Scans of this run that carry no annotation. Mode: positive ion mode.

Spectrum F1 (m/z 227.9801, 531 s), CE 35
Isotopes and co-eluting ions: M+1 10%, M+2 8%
95.086   9
104.901   15
141.000   10
141.048   39
163.938   34
170.027   8
181.948   100
186.954   12
204.964   34
227.980   7

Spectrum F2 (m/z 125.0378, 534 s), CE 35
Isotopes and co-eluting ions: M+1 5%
84.012   9
100.025   12
102.022   100
118.035   8
120.014   11
120.033   77
125.038   15

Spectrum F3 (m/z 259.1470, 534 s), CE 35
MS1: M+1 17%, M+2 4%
212.892   100
212.976   57
213.001   31
217.159   23
218.061   74
230.902   99
231.174   24
235.992   45
236.016   32
253.918   35

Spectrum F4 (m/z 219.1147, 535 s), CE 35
95.050   100
105.045   52
119.897   27
141.000   82
163.123   28
195.927   31

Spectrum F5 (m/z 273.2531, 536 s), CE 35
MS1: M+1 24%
61.059   26
86.882   27
207.996   27
214.270   100
228.195   36

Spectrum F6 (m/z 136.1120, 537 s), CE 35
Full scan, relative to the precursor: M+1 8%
121.089   2
136.112   100

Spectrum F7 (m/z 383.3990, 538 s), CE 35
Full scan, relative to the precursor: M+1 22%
95.117   24
145.086   25
193.133   100
202.824   22
243.087   22
262.168   24
277.300   25
312.198   24

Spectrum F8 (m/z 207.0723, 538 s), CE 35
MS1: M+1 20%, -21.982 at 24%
50.068   16
96.069   19
100.025   30
120.014   20
143.030   100
161.041   30
166.046   22
183.946   21
183.964   37
184.043   31

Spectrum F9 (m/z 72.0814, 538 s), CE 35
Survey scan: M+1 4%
55.055   17
56.050   1
57.058   6
72.081   100

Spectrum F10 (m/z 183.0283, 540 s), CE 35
86.035   19
110.072   30
113.046   13
118.986   7
136.996   77
154.010   7
155.007   100
160.012   37
166.134   16
178.023   54

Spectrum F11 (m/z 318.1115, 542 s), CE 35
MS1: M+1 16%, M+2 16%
220.176   17
230.033   16
248.044   39
254.033   21
270.064   15
272.080   18
290.090   63
295.096   72
313.107   100
318.111   24

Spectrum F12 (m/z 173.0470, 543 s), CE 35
62.953   47
64.071   53
70.066   100
100.025   54
105.146   51
118.035   73
125.107   73
126.126   53
127.114   62
156.102   56

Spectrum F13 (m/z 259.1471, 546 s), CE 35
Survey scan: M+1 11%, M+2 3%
179.991   17
194.882   17
212.892   88
212.976   41
217.159   26
218.809   44
230.902   100
235.992   49
253.919   19
254.026   18

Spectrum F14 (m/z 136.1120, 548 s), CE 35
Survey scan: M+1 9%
121.089   2
136.112   100

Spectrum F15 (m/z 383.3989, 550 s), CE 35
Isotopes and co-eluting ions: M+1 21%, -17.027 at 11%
105.951   44
165.021   44
193.134   100
275.981   42

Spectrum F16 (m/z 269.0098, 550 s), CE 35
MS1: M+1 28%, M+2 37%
124.907   8
125.153   7
134.999   11
153.009   12
158.015   14
176.025   23
181.031   13
199.041   8
214.128   100
260.887   8

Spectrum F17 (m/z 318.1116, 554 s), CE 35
215.068   50
248.044   47
254.033   29
270.064   17
272.080   18
288.075   15
290.090   80
295.096   73
313.106   100
318.111   23

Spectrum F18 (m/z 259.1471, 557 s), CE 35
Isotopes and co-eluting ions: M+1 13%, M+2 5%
179.991   29
194.990   38
212.893   85
212.976   88
213.001   48
213.164   29
217.158   37
230.903   100
235.992   75
236.016   65

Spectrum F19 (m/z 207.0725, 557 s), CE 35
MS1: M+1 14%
53.937   14
100.025   28
118.035   19
125.001   15
143.030   100
161.041   27
166.046   22
183.948   15
183.964   33
184.043   22

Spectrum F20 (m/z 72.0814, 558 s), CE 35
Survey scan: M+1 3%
55.055   16
56.050   1
57.058   5
72.081   100

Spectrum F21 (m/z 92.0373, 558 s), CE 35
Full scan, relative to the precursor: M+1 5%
52.019   100
65.027   20
66.022   9
81.938   7
86.047   8
92.037   10

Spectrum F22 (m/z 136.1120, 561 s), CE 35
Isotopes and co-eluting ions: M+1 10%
121.089   1
136.112   100

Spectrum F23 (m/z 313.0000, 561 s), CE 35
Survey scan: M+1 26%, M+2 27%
56.050   11
61.902   11
63.054   11
91.055   100
127.067   11
149.023   36
176.026   15
193.134   25
226.858   12
239.139   11

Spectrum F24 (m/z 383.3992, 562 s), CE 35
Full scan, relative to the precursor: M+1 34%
70.100   27
70.933   27
78.874   30
80.948   56
105.875   35
112.948   27
193.134   100
265.928   36
301.977   41
313.176   45

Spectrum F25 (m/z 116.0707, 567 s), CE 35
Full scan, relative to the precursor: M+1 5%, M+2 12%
70.066   100
116.071   36

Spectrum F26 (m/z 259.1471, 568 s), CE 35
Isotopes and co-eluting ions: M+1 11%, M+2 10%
70.066   66
175.112   19
194.991   28
212.952   88
217.159   39
231.174   26
235.978   100
236.016   38
253.988   82
254.027   35

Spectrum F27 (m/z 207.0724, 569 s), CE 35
52.009   16
87.008   24
100.025   43
136.108   15
143.030   100
145.049   42
158.803   16
161.041   26
166.046   29
203.969   16

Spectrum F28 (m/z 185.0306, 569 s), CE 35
102.903   30
119.988   25
120.988   27
137.998   41
138.999   67
144.004   9
161.014   11
161.940   27
162.015   22
179.950   100

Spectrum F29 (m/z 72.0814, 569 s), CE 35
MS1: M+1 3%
55.055   12
57.058   5
72.081   100

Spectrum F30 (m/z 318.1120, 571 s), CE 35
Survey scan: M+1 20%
230.033   21
248.043   46
254.033   31
270.064   22
272.044   27
272.081   20
290.090   84
295.096   80
313.107   100
318.112   40

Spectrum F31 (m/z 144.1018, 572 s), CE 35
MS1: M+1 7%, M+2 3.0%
58.066   1
144.102   100

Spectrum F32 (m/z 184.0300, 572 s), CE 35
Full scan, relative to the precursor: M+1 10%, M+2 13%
60.951   6
119.988   51
137.998   100
143.004   15
161.014   26
184.030   5

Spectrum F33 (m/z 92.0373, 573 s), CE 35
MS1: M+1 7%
52.019   100
64.003   8
65.027   10
79.019   7
92.037   17

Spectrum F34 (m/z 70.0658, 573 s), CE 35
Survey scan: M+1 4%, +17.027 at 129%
53.039   1
68.050   1
70.066   100

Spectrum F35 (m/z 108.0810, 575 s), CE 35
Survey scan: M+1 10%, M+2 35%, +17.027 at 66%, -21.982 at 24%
50.259   1
52.818   1
53.390   1
70.261   1
75.767   1
82.295   1
90.848   1
97.849   1
100.191   2
108.081   100

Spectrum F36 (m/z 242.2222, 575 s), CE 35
118.881   46
172.116   9
172.973   22
180.174   37
195.928   27
195.989   24
225.196   8
226.180   41
226.836   9
242.222   100

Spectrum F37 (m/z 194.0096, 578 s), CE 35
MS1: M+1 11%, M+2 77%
58.066   20
71.074   9
72.081   100
123.011   34
135.044   79
141.021   7
147.080   6

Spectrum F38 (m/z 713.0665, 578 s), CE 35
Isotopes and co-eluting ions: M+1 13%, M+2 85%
71.038   26
88.064   51
177.043   90
179.040   98
181.037   25
283.050   36
285.047   87
287.044   59
338.050   100
340.047   76

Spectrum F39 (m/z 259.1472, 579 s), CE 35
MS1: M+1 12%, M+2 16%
189.943   68
194.991   55
198.001   44
212.960   56
213.001   58
226.837   48
235.976   100
236.017   84
253.988   49
254.028   54

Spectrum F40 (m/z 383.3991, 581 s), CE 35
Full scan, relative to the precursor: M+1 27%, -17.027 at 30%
74.877   39
85.936   44
90.959   41
93.079   38
116.138   39
158.019   40
167.881   39
193.133   100
222.149   40
226.865   59

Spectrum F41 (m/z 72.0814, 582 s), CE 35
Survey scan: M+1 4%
55.055   13
56.050   1
57.058   4
72.081   100

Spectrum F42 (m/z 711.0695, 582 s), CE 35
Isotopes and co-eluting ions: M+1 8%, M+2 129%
71.038   22
88.064   50
177.043   97
179.041   73
283.050   58
285.047   91
287.044   22
336.053   54
338.050   100
340.047   36

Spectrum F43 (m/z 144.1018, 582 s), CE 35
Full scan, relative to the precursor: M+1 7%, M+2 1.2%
58.066   2
144.102   100

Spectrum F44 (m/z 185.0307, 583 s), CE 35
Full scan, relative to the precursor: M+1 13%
119.988   32
120.988   41
137.998   49
138.999   100
144.004   18
161.014   10
161.940   7
162.015   31
179.950   35
185.031   7

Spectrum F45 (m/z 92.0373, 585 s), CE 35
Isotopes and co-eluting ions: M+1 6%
52.019   100
53.326   7
55.471   9
64.277   9
65.027   18
92.037   17

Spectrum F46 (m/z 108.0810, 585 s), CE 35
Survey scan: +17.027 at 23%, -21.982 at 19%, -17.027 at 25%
70.017   1
103.106   1
108.081   100

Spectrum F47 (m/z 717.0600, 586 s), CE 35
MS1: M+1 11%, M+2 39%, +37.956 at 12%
88.064   39
90.061   30
179.040   100
181.038   61
285.047   48
287.044   80
289.041   40
338.050   33
340.047   66
342.044   55

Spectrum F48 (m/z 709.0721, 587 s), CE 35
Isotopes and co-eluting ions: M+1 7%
71.038   14
88.064   48
177.043   100
179.040   34
213.979   37
230.046   7
283.050   71
285.047   49
336.053   71
338.050   56

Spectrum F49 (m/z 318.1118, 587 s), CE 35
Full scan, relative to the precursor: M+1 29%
190.830   16
213.088   17
218.795   81
248.044   48
254.034   21
270.065   27
288.075   28
290.090   92
295.095   72
313.106   100

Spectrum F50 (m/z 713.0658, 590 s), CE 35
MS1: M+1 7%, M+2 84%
88.064   55
177.043   93
179.040   100
181.037   28
283.049   40
285.047   96
287.044   61
336.053   29
338.050   92
340.047   86

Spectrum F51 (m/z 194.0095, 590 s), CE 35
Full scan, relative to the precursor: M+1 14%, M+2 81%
58.066   23
59.050   5
71.074   9
72.081   100
123.011   33
135.044   95
147.080   7
148.039   9

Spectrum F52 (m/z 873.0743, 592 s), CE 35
76.885   38
129.941   35
177.043   79
179.040   52
285.047   58
338.050   100
507.499   36
542.203   40
619.258   35
697.424   45

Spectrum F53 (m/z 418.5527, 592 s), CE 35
63.972   42
104.088   37
219.091   100
219.103   70
273.916   47
290.225   43
332.110   38
363.172   57
401.126   45
404.783   50

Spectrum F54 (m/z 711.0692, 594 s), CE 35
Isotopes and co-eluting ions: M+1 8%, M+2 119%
71.038   17
88.064   43
177.043   100
179.040   63
283.050   54
285.047   77
287.044   18
336.053   47
338.050   90
340.047   35

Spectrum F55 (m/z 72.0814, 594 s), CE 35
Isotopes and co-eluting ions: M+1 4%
55.055   12
57.058   4
72.081   100

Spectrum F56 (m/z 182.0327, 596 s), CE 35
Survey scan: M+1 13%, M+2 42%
58.954   6
99.980   6
117.991   64
123.044   5
136.001   100
136.076   14
141.006   13
159.017   23
165.055   6

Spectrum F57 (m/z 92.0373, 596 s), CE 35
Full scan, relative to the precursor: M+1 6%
52.019   100
65.027   25
66.022   8
82.984   9
92.037   10

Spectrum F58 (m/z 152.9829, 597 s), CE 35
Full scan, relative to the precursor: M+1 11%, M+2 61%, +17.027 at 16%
59.069   70
60.077   100
61.959   63
66.913   61
73.087   50
93.070   69
125.150   67
144.071   60

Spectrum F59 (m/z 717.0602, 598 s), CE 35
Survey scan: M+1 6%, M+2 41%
88.064   39
177.044   43
179.040   100
181.037   51
285.047   50
287.044   83
289.041   45
338.050   34
340.047   83
342.044   58

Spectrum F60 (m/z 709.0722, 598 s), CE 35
71.038   15
88.064   34
177.043   100
179.040   32
218.780   6
230.047   6
283.050   72
285.047   42
336.053   62
338.050   53

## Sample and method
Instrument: Q Exactive
Sample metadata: time: 0 hours; treatment: unamended control (no labelled homarine); method: HILIC positive mode DDA; material: marine particulate matter on filter; setting: Puget Sound seawater, 8 m depth, summer; latitude and longitude as deposited: 48.15 N, 123.01 W
Project: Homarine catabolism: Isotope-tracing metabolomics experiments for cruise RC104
